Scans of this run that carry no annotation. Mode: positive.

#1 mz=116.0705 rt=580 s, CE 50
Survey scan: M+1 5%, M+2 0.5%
[
(70.0651, 100)
(116.0705, 21)
]

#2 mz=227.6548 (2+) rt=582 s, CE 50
[
(70.0651, 100)
(71.0685, 2)
(84.0807, 16)
(86.0963, 5)
(101.1073, 1)
(129.1022, 5)
(130.0863, 5)
(147.1128, 5)
(183.1493, 8)
(211.1438, 2)
(244.1653, 7)
]

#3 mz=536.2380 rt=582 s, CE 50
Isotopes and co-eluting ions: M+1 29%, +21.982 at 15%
[
(70.0652, 100)
(191.8347, 29)
(276.3403, 33)
(366.4309, 32)
]

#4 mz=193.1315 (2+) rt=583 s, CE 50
[
(60.0555, 6)
(69.0698, 2)
(70.0651, 100)
(71.0684, 2)
(72.0807, 1)
(81.0449, 1)
(86.0964, 16)
(91.0542, 2)
(95.0603, 3)
(110.0710, 3)
(112.0872, 1)
(115.0868, 1)
(116.0706, 6)
(130.0974, 2)
(136.0756, 6)
(148.0871, 1)
(156.1127, 2)
(158.0926, 3)
(175.1189, 13)
(228.4070, 2)
(271.1758, 2)
(288.2028, 9)
]

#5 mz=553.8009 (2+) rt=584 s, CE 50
[
(115.0862, 24)
(127.0866, 61)
(143.1185, 68)
(155.0813, 34)
(187.1082, 33)
(204.2862, 13)
(228.4243, 100)
(428.2114, 15)
(695.2781, 16)
(936.5039, 35)
]

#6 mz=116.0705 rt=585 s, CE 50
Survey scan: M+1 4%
[
(70.0650, 100)
(116.0705, 22)
]

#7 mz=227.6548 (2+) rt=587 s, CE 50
[
(70.0650, 100)
(71.0684, 2)
(84.0442, 1)
(84.0807, 16)
(86.0964, 6)
(110.0963, 1)
(116.0706, 1)
(129.1020, 5)
(130.0861, 5)
(147.1128, 4)
(183.1492, 7)
(211.1453, 3)
(244.1655, 6)
]

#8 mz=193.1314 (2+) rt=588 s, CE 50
[
(60.0555, 5)
(69.0698, 2)
(70.0650, 100)
(71.0682, 2)
(72.0806, 1)
(86.0963, 16)
(110.0714, 2)
(112.0870, 1)
(115.0866, 1)
(116.0707, 4)
(130.0977, 2)
(156.1130, 3)
(158.0923, 3)
(175.1189, 15)
(271.1768, 2)
(288.2029, 9)
]

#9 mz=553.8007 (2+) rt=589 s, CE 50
[
(115.0867, 26)
(127.0867, 60)
(143.1177, 92)
(155.0819, 45)
(183.1491, 20)
(187.1085, 45)
(220.6897, 15)
(228.4171, 100)
(244.1296, 25)
(835.4822, 37)
(936.4943, 55)
]

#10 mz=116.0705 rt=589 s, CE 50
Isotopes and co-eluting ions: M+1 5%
[
(70.0651, 100)
(116.0706, 21)
]

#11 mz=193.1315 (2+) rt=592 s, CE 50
[
(60.0556, 6)
(69.0699, 2)
(70.0650, 100)
(71.0684, 2)
(86.0963, 16)
(112.0872, 1)
(115.0867, 1)
(116.0704, 4)
(130.0975, 2)
(156.1125, 2)
(158.0925, 2)
(175.1187, 14)
(228.4094, 4)
(271.1759, 1)
(288.2028, 9)
]

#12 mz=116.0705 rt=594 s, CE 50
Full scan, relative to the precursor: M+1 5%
[
(70.0650, 100)
(116.0705, 21)
]

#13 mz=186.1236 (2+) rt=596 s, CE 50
[
(55.0544, 3)
(60.0557, 5)
(70.0650, 100)
(71.0684, 2)
(72.0807, 20)
(72.9667, 1)
(112.0869, 2)
(112.3356, 1)
(115.0870, 1)
(116.0708, 5)
(130.0974, 2)
(142.0983, 2)
(158.0926, 2)
(175.1192, 11)
(228.4084, 5)
(257.1601, 1)
(274.1862, 9)
]

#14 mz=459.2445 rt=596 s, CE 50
[
(70.0652, 100)
(84.0805, 64)
(86.0966, 50)
(155.1169, 34)
(315.7224, 35)
(436.4241, 34)
]

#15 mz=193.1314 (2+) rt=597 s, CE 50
[
(60.0556, 7)
(70.0650, 100)
(82.6077, 3)
(86.0964, 20)
(97.4280, 2)
(115.0864, 3)
(116.0703, 6)
(148.9374, 3)
(172.1877, 3)
(175.1194, 13)
(228.4057, 13)
(228.4367, 4)
(288.2032, 10)
]

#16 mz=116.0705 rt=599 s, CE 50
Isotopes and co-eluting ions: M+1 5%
[
(70.0651, 100)
(116.0706, 23)
]

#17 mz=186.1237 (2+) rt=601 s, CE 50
[
(55.0543, 2)
(60.0557, 5)
(70.0650, 100)
(71.0687, 2)
(72.0807, 19)
(115.0866, 2)
(116.0706, 5)
(130.0973, 2)
(137.8676, 1)
(142.0981, 2)
(158.0928, 3)
(175.1188, 14)
(228.4168, 7)
(257.1600, 2)
(274.1866, 9)
]

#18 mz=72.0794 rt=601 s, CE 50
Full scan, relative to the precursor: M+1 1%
[
(44.0492, 1)
(53.0385, 2)
(55.0541, 100)
(56.0494, 1)
(57.0572, 15)
(72.0807, 91)
]

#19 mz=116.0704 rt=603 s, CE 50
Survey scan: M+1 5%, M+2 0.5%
[
(70.0651, 100)
(116.0706, 21)
]

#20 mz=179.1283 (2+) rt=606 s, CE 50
[
(53.4318, 3)
(59.6891, 3)
(70.0650, 100)
(84.0807, 28)
(85.2759, 4)
(86.0964, 21)
(129.1027, 5)
(130.0863, 14)
(136.2615, 4)
(139.9207, 4)
(147.1131, 11)
(181.2913, 3)
(228.4251, 13)
(290.9269, 4)
(328.3781, 3)
]

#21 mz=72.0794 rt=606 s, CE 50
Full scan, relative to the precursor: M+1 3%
[
(42.0337, 1)
(53.0385, 2)
(55.0542, 100)
(57.0572, 14)
(72.0807, 92)
]

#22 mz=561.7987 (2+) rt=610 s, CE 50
[
(127.0864, 16)
(143.1183, 19)
(187.1083, 10)
(228.4100, 100)
(228.4410, 13)
(233.7447, 6)
(264.0983, 6)
(417.2096, 6)
(642.5083, 6)
]

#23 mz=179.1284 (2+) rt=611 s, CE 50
[
(60.3997, 2)
(67.0538, 2)
(69.0698, 4)
(70.0650, 100)
(71.0683, 2)
(84.0807, 35)
(85.0649, 2)
(86.0964, 23)
(95.3181, 2)
(109.2721, 2)
(115.7964, 2)
(122.1642, 2)
(129.1021, 9)
(130.0863, 13)
(147.1128, 14)
(150.2210, 2)
(202.6602, 2)
(228.4069, 21)
(228.4387, 6)
(260.1997, 2)
(305.1076, 2)
]

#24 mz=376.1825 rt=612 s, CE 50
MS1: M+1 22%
[
(70.0286, 58)
(70.0647, 32)
(74.0601, 100)
(84.0443, 48)
(86.0965, 33)
(101.0709, 47)
(129.1027, 26)
]

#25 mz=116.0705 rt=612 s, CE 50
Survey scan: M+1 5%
[
(70.0650, 100)
(116.0705, 21)
]

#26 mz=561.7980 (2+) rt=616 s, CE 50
[
(120.8957, 12)
(127.0868, 30)
(143.1185, 28)
(148.6183, 14)
(153.1321, 12)
(170.0360, 15)
(187.1071, 27)
(228.3975, 29)
(228.4286, 100)
(331.2151, 15)
(455.1404, 14)
(661.3240, 13)
(866.9681, 15)
(952.4837, 21)
]

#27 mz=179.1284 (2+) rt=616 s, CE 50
[
(70.0652, 77)
(84.0809, 25)
(86.0968, 11)
(130.0864, 18)
(228.3949, 18)
(228.4256, 100)
]

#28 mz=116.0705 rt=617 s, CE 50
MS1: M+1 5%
[
(70.0651, 100)
(116.0706, 20)
]

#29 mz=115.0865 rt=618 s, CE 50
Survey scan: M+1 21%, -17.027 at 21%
[
(70.0651, 100)
(97.0759, 3)
(97.8683, 3)
(115.0869, 10)
]

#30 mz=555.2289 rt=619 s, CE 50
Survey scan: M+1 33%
[
(70.0649, 100)
(134.0718, 49)
(148.0099, 44)
(192.8659, 46)
]

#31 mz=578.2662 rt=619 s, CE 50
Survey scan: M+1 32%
[
(70.0651, 100)
(230.9716, 18)
(244.2200, 16)
(245.1126, 27)
]

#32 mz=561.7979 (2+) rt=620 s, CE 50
[
(141.7836, 16)
(143.1183, 19)
(191.3227, 18)
(224.7462, 18)
(228.4001, 66)
(228.4320, 100)
(273.1724, 19)
]

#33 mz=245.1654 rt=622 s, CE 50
[
(70.0650, 100)
]

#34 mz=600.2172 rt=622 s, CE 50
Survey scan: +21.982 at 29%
[
(70.0650, 100)
(209.9863, 17)
(245.1135, 28)
(485.2869, 19)
]

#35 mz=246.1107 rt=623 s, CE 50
[
(70.0650, 100)
(71.0683, 59)
]

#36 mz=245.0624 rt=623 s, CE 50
[
(70.0650, 100)
]

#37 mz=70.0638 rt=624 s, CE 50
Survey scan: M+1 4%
[
(43.0541, 1)
(68.0493, 1)
(70.0650, 100)
]

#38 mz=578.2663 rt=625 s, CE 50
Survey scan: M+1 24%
[
(70.0651, 68)
(73.1296, 27)
(110.0188, 31)
(113.4278, 25)
(156.6112, 24)
(163.7636, 22)
(228.4149, 100)
(399.5320, 24)
]

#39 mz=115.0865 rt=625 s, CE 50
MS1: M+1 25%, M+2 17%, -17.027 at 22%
[
(52.6989, 2)
(64.6012, 2)
(69.6117, 2)
(70.0651, 100)
(115.0868, 9)
]

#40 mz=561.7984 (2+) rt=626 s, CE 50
[
(123.1249, 19)
(127.0868, 49)
(143.1179, 58)
(187.1076, 25)
(228.4238, 100)
(244.1271, 20)
(526.4661, 18)
]

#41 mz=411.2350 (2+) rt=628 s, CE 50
[
(86.0966, 33)
(93.7752, 36)
(127.0867, 100)
(155.0811, 62)
(197.1026, 48)
(228.4214, 68)
(283.9768, 33)
(456.2444, 39)
(635.3561, 41)
]

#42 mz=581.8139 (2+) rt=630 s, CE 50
[
(140.1138, 17)
(143.0821, 49)
(171.0753, 44)
(183.1490, 29)
(212.1393, 20)
(228.4174, 100)
(228.5228, 17)
(500.6305, 18)
(612.3118, 58)
]

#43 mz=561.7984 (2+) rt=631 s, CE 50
[
(126.0128, 9)
(127.0867, 14)
(143.1174, 22)
(228.4041, 100)
(228.4366, 61)
(249.0706, 11)
(630.3427, 11)
]

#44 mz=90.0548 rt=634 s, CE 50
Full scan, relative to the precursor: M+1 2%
[
(44.0494, 100)
(90.0550, 4)
]

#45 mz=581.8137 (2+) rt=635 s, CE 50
[
(127.0866, 48)
(143.0814, 44)
(143.1181, 23)
(170.8903, 20)
(171.0767, 61)
(223.7302, 21)
(228.4084, 100)
(287.7789, 24)
(317.0394, 21)
(400.2994, 22)
(512.1893, 22)
(555.2863, 31)
(612.3119, 87)
(613.3192, 23)
]

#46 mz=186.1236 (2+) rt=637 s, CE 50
[
(55.0542, 2)
(60.0554, 6)
(70.0651, 100)
(71.0622, 1)
(71.0684, 7)
(72.0807, 22)
(73.0842, 2)
(112.0870, 2)
(115.0868, 1)
(116.0709, 6)
(117.0745, 1)
(142.0978, 2)
(158.0927, 4)
(164.2678, 1)
(175.1195, 12)
(176.1224, 2)
(188.6288, 1)
(228.4036, 3)
(228.4354, 2)
(260.7807, 1)
(274.1861, 8)
(275.1928, 3)
]

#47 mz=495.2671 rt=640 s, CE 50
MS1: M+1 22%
[
(70.0653, 100)
(95.0605, 27)
(119.0606, 49)
(122.0707, 27)
(136.0868, 73)
(147.0555, 46)
(164.0818, 90)
(175.1188, 51)
(208.2346, 27)
]

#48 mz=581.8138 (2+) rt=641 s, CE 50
[
(143.0813, 39)
(155.8124, 37)
(170.8508, 38)
(228.4004, 100)
(228.4315, 99)
(487.8639, 43)
(612.3118, 64)
(653.6708, 36)
(785.0627, 41)
]

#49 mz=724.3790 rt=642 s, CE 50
[
(86.0596, 15)
(106.2702, 15)
(133.6772, 17)
(228.4174, 100)
(656.8488, 16)
(694.5972, 13)
]

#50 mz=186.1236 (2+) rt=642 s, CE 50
[
(55.0542, 2)
(60.0556, 5)
(70.0650, 100)
(71.0683, 3)
(72.0807, 19)
(112.0869, 1)
(115.0863, 1)
(116.0706, 5)
(130.0972, 1)
(142.0977, 3)
(158.0922, 3)
(175.1187, 12)
(228.4176, 2)
(257.1600, 1)
(274.1874, 11)
]

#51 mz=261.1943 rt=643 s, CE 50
[
(56.0495, 4)
(57.0528, 1)
(67.0540, 1)
(84.0806, 100)
(85.0839, 58)
(86.0963, 3)
(87.0998, 2)
(101.1072, 1)
(129.1023, 4)
(130.0867, 3)
(130.1056, 3)
(131.0892, 2)
(147.1126, 3)
(148.1172, 3)
(244.1728, 3)
]

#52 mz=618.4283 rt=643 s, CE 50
[
(70.0650, 85)
(86.0964, 100)
(134.0042, 62)
(143.1180, 87)
(144.9626, 61)
(457.7151, 55)
]

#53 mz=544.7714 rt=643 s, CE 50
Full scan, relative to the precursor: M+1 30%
[
(70.0653, 44)
(83.6477, 17)
(86.0602, 61)
(93.2431, 24)
(120.0809, 24)
(130.5164, 20)
(155.6629, 19)
(228.4007, 95)
(228.4330, 100)
]

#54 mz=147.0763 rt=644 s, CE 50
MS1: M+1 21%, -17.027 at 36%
[
(44.0493, 50)
(84.0807, 100)
(119.0485, 8)
(130.0863, 13)
]

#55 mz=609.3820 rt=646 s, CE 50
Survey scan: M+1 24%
[
(70.0651, 53)
(147.5275, 21)
(150.2123, 17)
(194.3991, 18)
(202.4180, 20)
(228.4074, 100)
(322.1892, 21)
]

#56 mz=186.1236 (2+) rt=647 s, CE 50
[
(55.0541, 2)
(60.0555, 6)
(70.0650, 100)
(71.0684, 2)
(72.0807, 19)
(112.0865, 1)
(115.0864, 1)
(116.0704, 4)
(130.0973, 2)
(142.0973, 3)
(158.0923, 4)
(175.1189, 14)
(228.4178, 5)
(239.1508, 1)
(257.1610, 2)
(274.1874, 9)
]

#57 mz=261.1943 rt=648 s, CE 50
[
(56.0494, 4)
(67.0541, 1)
(84.0807, 100)
(85.0840, 59)
(86.0963, 2)
(87.0998, 2)
(101.1071, 2)
(129.1022, 4)
(130.0867, 2)
(130.1059, 3)
(131.0896, 1)
(147.1127, 3)
(148.1161, 3)
(244.1736, 5)
]

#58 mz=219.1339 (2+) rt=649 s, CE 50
[
(56.0496, 30)
(58.7101, 16)
(60.0445, 72)
(66.4627, 15)
(72.0808, 38)
(74.0598, 100)
(74.4052, 16)
(86.0964, 67)
(95.0606, 21)
(96.2203, 15)
(132.1012, 22)
(228.4017, 69)
(228.4340, 64)
]

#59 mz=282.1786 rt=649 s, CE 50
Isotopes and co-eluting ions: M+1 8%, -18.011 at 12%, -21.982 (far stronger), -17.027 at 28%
[
(137.0921, 42)
(151.0846, 94)
(169.0944, 100)
(192.0325, 41)
(282.1804, 65)
]

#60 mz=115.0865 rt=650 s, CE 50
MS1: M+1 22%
[
(43.6284, 3)
(70.0650, 100)
(71.8314, 2)
(76.5073, 2)
(85.6905, 2)
(115.0868, 10)
]

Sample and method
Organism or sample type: Escherichia coli
MS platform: Thermo Orbitrap Exploris 240
Sample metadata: strain: clinical isolate; material: culture supernatant; dose: 4x MIC; time: 4 h
Dataset: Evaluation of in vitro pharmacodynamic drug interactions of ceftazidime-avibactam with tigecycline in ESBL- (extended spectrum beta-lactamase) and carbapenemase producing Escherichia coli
